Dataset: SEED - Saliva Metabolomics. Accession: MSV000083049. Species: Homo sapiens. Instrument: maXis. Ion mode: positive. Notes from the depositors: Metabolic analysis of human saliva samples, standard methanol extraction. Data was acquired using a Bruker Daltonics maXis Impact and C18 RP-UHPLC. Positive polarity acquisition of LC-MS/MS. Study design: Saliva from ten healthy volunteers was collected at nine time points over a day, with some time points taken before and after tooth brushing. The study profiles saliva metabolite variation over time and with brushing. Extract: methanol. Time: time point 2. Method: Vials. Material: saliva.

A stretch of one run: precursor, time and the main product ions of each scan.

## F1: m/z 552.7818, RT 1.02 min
552.7818;4%
506.7537;8%
476.7432;6%
476.2455;18%
475.7437;25%
427.7182;4%
427.2190;12%
340.1671;5%
323.1657;4%
252.1364;16%
244.1297;19%
226.1217;7%
212.1083;4%
198.1225;6%
156.0848;12%
155.0819;100%
128.0898;11%
127.0870;93%
115.0879;4%
98.0597;4%
70.0651;23%

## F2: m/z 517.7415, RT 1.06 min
517.7417;100%
515.7391;5%
515.2325;14%
514.7308;26%
509.7324;16%
509.2290;28%
506.2208;9%
488.2149;7%
396.6790;5%
393.1714;8%
384.6620;6%
372.6660;7%
372.1625;27%
363.6543;6%
315.1230;5%
276.1461;7%
266.1119;6%
254.1630;6%
244.1028;5%
155.0820;9%
127.0860;7%
70.0649;6%

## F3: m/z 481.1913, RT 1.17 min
481.1902;100%
479.1855;10%
478.7460;9%
478.2392;11%
478.1852;9%
476.2248;9%
467.1860;16%
466.6867;37%
466.1844;53%
463.6774;25%
463.1744;33%
431.2050;17%
404.7209;9%
390.1388;8%
364.1260;9%
313.1241;11%
288.0943;29%
266.1097;9%
244.1303;13%
186.1259;8%
155.0826;16%
127.0861;22%

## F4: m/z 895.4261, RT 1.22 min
895.4259;100%
878.4094;4%
838.4103;3%
741.3553;6%
653.3083;9%
652.3058;22%
636.2856;3%
635.2786;6%
634.2949;4%
566.2783;4%
565.2726;9%
548.2462;4%
516.2416;3%
508.2530;3%
454.2393;3%
437.2119;3%
380.1918;7%
331.1614;3%
323.1764;3%
244.1310;11%
155.0819;10%
127.0866;4%

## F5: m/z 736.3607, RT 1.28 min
736.3607;100%
728.8488;6%
728.3497;13%
727.8488;13%
663.8258;9%
663.3256;15%
644.0103;6%
608.3131;5%
607.8096;9%
599.7978;8%
599.2955;7%
585.7989;7%
585.2985;8%
526.2366;6%
275.1375;6%
266.1259;6%
258.1094;11%
257.1261;13%
241.0843;5%
214.1298;13%
197.1040;11%
110.0723;21%

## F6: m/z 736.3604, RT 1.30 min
736.3621;100%
728.3486;11%
727.8484;14%
663.8282;11%
663.3276;12%
644.0097;6%
608.3121;6%
607.8087;11%
599.8043;6%
599.2965;9%
585.8038;5%
585.3013;12%
526.2362;5%
496.2638;7%
439.2416;5%
412.1940;6%
275.1369;6%
258.1098;10%
257.1255;12%
214.1305;13%
197.1037;12%
110.0716;15%

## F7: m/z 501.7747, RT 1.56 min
411.2368;24%
376.2099;14%
341.1826;52%
324.1657;15%
283.1407;20%
254.1640;19%
252.1342;15%
245.1324;13%
244.1297;95%
237.1350;15%
227.1034;15%
226.1195;42%
198.1243;17%
195.1136;28%
167.1173;17%
155.0822;96%
147.0772;42%
129.1020;20%
127.0870;100%
126.0552;21%
98.0603;18%
70.0649;32%

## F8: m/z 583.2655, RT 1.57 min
558.0106;18%
536.2406;10%
535.7358;11%
534.2534;6%
508.2527;6%
363.1612;8%
354.1801;7%
349.1537;5%
324.1224;10%
323.1748;8%
273.1201;6%
252.1367;7%
244.1304;100%
238.0787;5%
227.1027;6%
226.1185;9%
213.1239;5%
155.0828;20%
147.0774;33%
140.0684;22%
130.0489;10%
127.0871;37%

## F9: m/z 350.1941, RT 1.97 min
273.1757;17%
272.1729;100%
255.1476;21%
254.1628;7%
223.0493;5%
212.1403;6%
181.0621;9%
175.1195;66%
158.0929;14%
157.1326;26%
151.1223;5%
116.0725;6%
110.0718;8%
101.0712;5%
87.1007;5%
86.0973;26%
70.0641;16%

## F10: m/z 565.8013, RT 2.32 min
557.2974;19%
556.7964;18%
509.2912;20%
508.2876;67%
473.7626;35%
473.2610;50%
424.7354;29%
411.2358;37%
376.7096;21%
376.2083;46%
327.6831;19%
283.1407;66%
266.1145;98%
244.1299;100%
226.1190;43%
195.1134;22%
186.0882;25%
168.0773;36%
147.0771;23%
129.1025;26%
126.0553;30%
70.0652;26%

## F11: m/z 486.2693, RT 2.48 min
477.2815;16%
381.2329;15%
380.2301;59%
360.7061;7%
312.1800;11%
284.1803;9%
283.1776;52%
252.1351;19%
245.1330;8%
244.1301;56%
195.1139;24%
186.1244;24%
167.1186;12%
156.0848;10%
155.0820;100%
147.0769;11%
129.1027;30%
128.0902;8%
127.0870;99%
126.0555;30%
98.0605;17%
70.0653;27%

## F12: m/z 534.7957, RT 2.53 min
526.2986;15%
477.2821;18%
457.7583;11%
409.2325;10%
381.2337;11%
380.2299;50%
360.7060;10%
349.1877;10%
312.1798;9%
283.1773;32%
252.1350;24%
244.1301;38%
195.1135;25%
186.1245;11%
167.1186;13%
156.0850;9%
155.0821;100%
129.1027;15%
127.0870;76%
126.0554;28%
98.0603;14%
70.0653;19%

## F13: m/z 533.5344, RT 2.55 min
526.2980;16%
477.2823;18%
457.7585;10%
409.2325;11%
381.2329;10%
380.2298;50%
360.7062;11%
349.1877;11%
312.1799;9%
283.1774;32%
252.1352;24%
244.1301;37%
195.1137;26%
186.1244;11%
167.1185;12%
155.0820;100%
147.0771;8%
129.1027;15%
127.0869;75%
126.0554;29%
98.0603;14%
70.0653;18%

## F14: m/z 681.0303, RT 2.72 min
630.0057;12%
629.6727;14%
629.3390;11%
477.2787;8%
380.2296;25%
349.1880;12%
283.1775;16%
283.1410;6%
252.1349;29%
244.1301;10%
226.1191;9%
195.1130;26%
186.1243;10%
167.1183;13%
156.0848;9%
155.0818;100%
129.1020;12%
128.0896;6%
127.0869;69%
126.0551;29%
98.0603;16%
70.0651;20%

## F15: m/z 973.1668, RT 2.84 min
973.1680;31%
922.8087;5%
922.4761;9%
922.1425;15%
921.8092;16%
921.4693;12%
380.2329;7%
349.1875;18%
331.1622;12%
283.1774;6%
252.1347;43%
245.1324;7%
244.1299;52%
224.1400;6%
195.1138;10%
167.1180;7%
156.0853;9%
155.0820;100%
147.0775;7%
127.0871;50%
126.0554;12%
70.0655;10%

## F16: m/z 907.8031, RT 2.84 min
907.8019;100%
817.4542;14%
762.8792;16%
720.4024;27%
623.3457;20%
599.3281;17%
598.8267;26%
574.3286;18%
526.2983;14%
477.2825;21%
457.7573;20%
380.2301;48%
283.1765;31%
283.1409;34%
244.1292;91%
226.1187;26%
195.1143;15%
185.0931;22%
157.0976;46%
155.0818;28%
129.1028;15%
126.0551;14%

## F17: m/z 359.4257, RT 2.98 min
258.0986;4%
239.1165;12%
231.1241;8%
225.0992;11%
207.1123;5%
197.1017;7%
194.0951;7%
179.0938;5%
176.1197;7%
156.0801;4%
137.0819;6%
136.0760;10%
129.1015;11%
121.0841;5%
120.0812;54%
113.0727;5%
112.0883;6%
111.0748;9%
110.0718;100%
93.0441;10%
84.0798;6%
83.0596;16%

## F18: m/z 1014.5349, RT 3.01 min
1014.5352;100%
938.5060;8%
937.9995;17%
937.5041;14%
888.9747;4%
792.4452;10%
791.4418;21%
694.3868;8%
674.3271;5%
549.3234;6%
548.3179;23%
452.2689;4%
451.2685;9%
363.2023;4%
354.1766;4%
349.1888;10%
252.1349;16%
244.1298;17%
226.1187;6%
156.0854;4%
155.0826;40%
127.0863;17%

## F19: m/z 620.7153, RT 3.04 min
602.0246;5%
558.0165;26%
541.0079;12%
540.0060;100%
478.9877;5%
477.9890;35%
475.9952;17%
457.9791;5%
455.9885;16%
438.2315;7%
419.1604;4%
415.9729;15%
413.9770;16%
395.9679;5%
393.9723;21%
373.9654;8%
353.9544;5%
351.9595;7%
331.9539;8%
289.9432;6%
226.1185;6%
125.9944;5%

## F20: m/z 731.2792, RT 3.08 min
731.2784;32%
682.7920;38%
682.2904;30%
673.7827;14%
662.3237;32%
661.3180;58%
556.2009;34%
549.2327;25%
548.2317;100%
442.1534;22%
434.2021;14%
433.2061;59%
428.1412;34%
400.1523;24%
314.0963;14%
304.1627;43%
299.0987;28%
286.1040;18%
245.0751;15%
226.1223;17%
199.0721;16%
175.1199;28%

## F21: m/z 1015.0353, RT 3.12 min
1015.0353;100%
1001.5815;4%
939.0015;4%
938.5054;8%
938.0006;15%
937.4986;18%
793.4357;4%
792.4404;11%
791.4402;25%
694.3949;6%
674.3253;4%
657.3099;4%
549.3224;5%
548.3212;20%
451.2669;6%
354.1765;4%
349.1877;10%
252.1353;12%
244.1302;19%
156.0864;4%
155.0821;38%
127.0872;18%

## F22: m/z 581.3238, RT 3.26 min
544.2761;6%
529.3130;9%
424.2654;8%
358.7179;7%
358.2162;16%
335.2067;6%
328.2188;8%
327.2148;37%
310.1909;16%
309.6899;39%
299.2189;7%
295.6942;7%
280.1385;18%
279.1346;100%
261.1636;38%
247.1661;16%
214.1301;13%
213.1391;10%
199.1412;8%
197.1048;14%
195.1145;11%
70.0655;16%

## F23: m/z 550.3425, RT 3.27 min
483.2665;4%
482.2649;21%
481.2610;100%
281.1809;5%
279.1337;15%
270.1938;6%
184.1273;10%
177.1120;7%
145.0859;5%
133.0863;17%
89.0595;10%

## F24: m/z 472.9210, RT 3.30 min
459.2783;14%
446.2515;10%
229.1555;6%
221.1364;5%
177.1123;36%
133.0861;100%
89.0597;90%
87.0432;5%

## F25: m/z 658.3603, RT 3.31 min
658.3610;7%
578.3406;7%
544.2761;13%
519.2968;8%
481.2882;12%
453.2928;11%
435.7545;11%
435.2529;21%
387.7308;6%
387.2284;21%
386.7269;42%
372.7300;10%
368.2048;18%
338.7027;15%
338.2009;38%
330.1862;13%
324.2036;14%
280.1382;16%
279.1344;100%
233.1312;8%
195.1134;8%
70.0654;11%

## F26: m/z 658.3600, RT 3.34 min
658.3597;7%
578.3380;7%
544.2753;13%
481.2869;10%
453.2932;10%
435.7531;9%
435.2530;19%
387.7288;7%
387.2291;17%
386.7274;40%
372.7294;9%
368.2049;17%
338.7029;15%
338.2014;36%
330.1851;12%
324.2029;11%
282.1603;6%
280.1381;21%
279.1342;100%
266.1513;8%
195.1131;10%
70.0653;12%

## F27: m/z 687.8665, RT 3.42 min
687.8658;100%
632.3261;2%
631.8254;5%
631.3254;7%
619.3076;2%
618.3098;6%
497.2587;3%
496.7568;4%
481.2845;5%
480.2812;18%
434.7350;3%
434.2334;4%
383.2289;7%
367.1981;3%
358.1851;2%
286.1775;3%
268.1419;5%
252.1340;3%
240.1461;2%
229.1552;15%
155.0820;3%
70.0655;4%

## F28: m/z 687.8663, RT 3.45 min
687.8648;100%
631.8253;6%
631.3246;8%
618.3086;7%
497.2579;3%
496.7560;6%
481.2837;6%
480.2809;19%
434.7377;2%
434.2320;5%
383.2283;8%
367.1962;3%
358.1837;3%
304.1765;3%
286.1764;5%
268.1403;7%
252.1346;5%
240.1440;3%
230.1563;2%
229.1558;15%
155.0822;4%
70.0650;5%

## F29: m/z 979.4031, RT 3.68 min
796.3466;56%
697.2737;55%
609.3206;32%
587.3390;37%
582.2504;80%
501.3132;32%
500.3053;100%
498.2913;26%
453.2098;46%
411.2583;41%
383.2660;24%
367.1976;24%
339.1668;32%
311.1710;33%
298.1766;58%
280.1664;52%
254.1136;38%
227.1747;23%
203.1392;94%
185.0925;49%
167.0820;44%
86.0966;96%

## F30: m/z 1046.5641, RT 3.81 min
1046.5647;78%
931.5006;6%
877.4630;7%
876.4610;14%
731.3956;11%
730.3952;42%
729.3911;100%
633.3431;13%
632.3400;39%
614.3296;4%
609.3393;10%
536.2908;14%
535.2872;54%
512.2867;9%
439.2368;5%
438.2351;22%
415.2346;4%
341.1830;5%
226.1202;4%
